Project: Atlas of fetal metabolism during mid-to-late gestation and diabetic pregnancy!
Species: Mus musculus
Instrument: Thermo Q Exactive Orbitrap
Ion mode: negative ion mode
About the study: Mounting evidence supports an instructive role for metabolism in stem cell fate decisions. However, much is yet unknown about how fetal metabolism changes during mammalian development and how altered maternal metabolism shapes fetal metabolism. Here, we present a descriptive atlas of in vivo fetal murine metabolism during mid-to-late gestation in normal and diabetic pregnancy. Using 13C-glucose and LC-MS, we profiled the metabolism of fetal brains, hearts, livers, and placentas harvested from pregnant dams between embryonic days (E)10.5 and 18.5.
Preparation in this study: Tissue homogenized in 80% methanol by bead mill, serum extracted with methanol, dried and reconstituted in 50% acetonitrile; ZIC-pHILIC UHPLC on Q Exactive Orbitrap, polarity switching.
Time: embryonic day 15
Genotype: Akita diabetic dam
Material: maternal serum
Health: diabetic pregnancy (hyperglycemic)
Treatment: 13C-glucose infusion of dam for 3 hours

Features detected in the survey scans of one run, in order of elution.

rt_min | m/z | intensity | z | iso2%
3.22 | 180.065 | 2.3e4 | - | -
3.22 | 297.242 | 2.2e4 | - | -
3.22 | 145.012 | 2.1e4 | - | -
3.27 | 136.990 | 6.9e4 | - | -
3.27 | 204.055 | 4.3e4 | - | -
3.27 | 83.012 | 3.8e4 | - | -
3.27 | 103.052 | 2.9e4 | - | -
3.27 | 220.935 | 2.8e4 | - | -
3.27 | 259.013 | 2.5e4 | - | -
3.27 | 281.097 | 2.5e4 | - | -
3.27 | 116.049 | 2.3e4 | - | -
3.27 | 215.066 | 2.3e4 | - | -
3.27 | 605.326 | 2.3e4 | - | -
3.27 | 409.138 | 2.3e4 | - | -
3.27 | 181.994 | 2.2e4 | - | -
3.27 | 242.021 | 2.2e4 | - | -
3.27 | 138.986 | 2.1e4 | - | -
3.27 | 392.067 | 2.0e4 | - | -
3.27 | 404.026 | 1.9e4 | - | -
3.27 | 629.326 | 1.9e4 | - | -
3.33 | 160.948 | 1.6e4 | - | -
3.38 | 116.958 | 5.5e4 | - | -
3.38 | 195.032 | 3.6e4 | - | -
3.38 | 105.054 | 3.5e4 | - | -
3.38 | 184.953 | 3.0e4 | - | -
3.38 | 321.042 | 2.7e4 | - | -
3.38 | 257.076 | 1.8e4 | - | -
3.38 | 240.084 | 1.6e4 | - | -
3.43 | 440.075 | 1.3e5 | 1 | -
3.43 | 215.072 | 1.3e5 | - | -
3.43 | 204.098 | 3.4e4 | - | -
3.43 | 164.953 | 1.8e4 | - | -
3.48 | 446.991 | 2.0e5 | 1 | -
3.48 | 423.088 | 1.9e5 | 1 | -
3.48 | 385.966 | 1.7e5 | 1 | -
3.48 | 131.033 | 1.1e5 | - | -
3.48 | 182.937 | 9.8e4 | - | -
3.48 | 431.110 | 8.6e4 | - | -
3.48 | 213.000 | 7.4e4 | - | -
3.48 | 207.086 | 6.7e4 | - | -
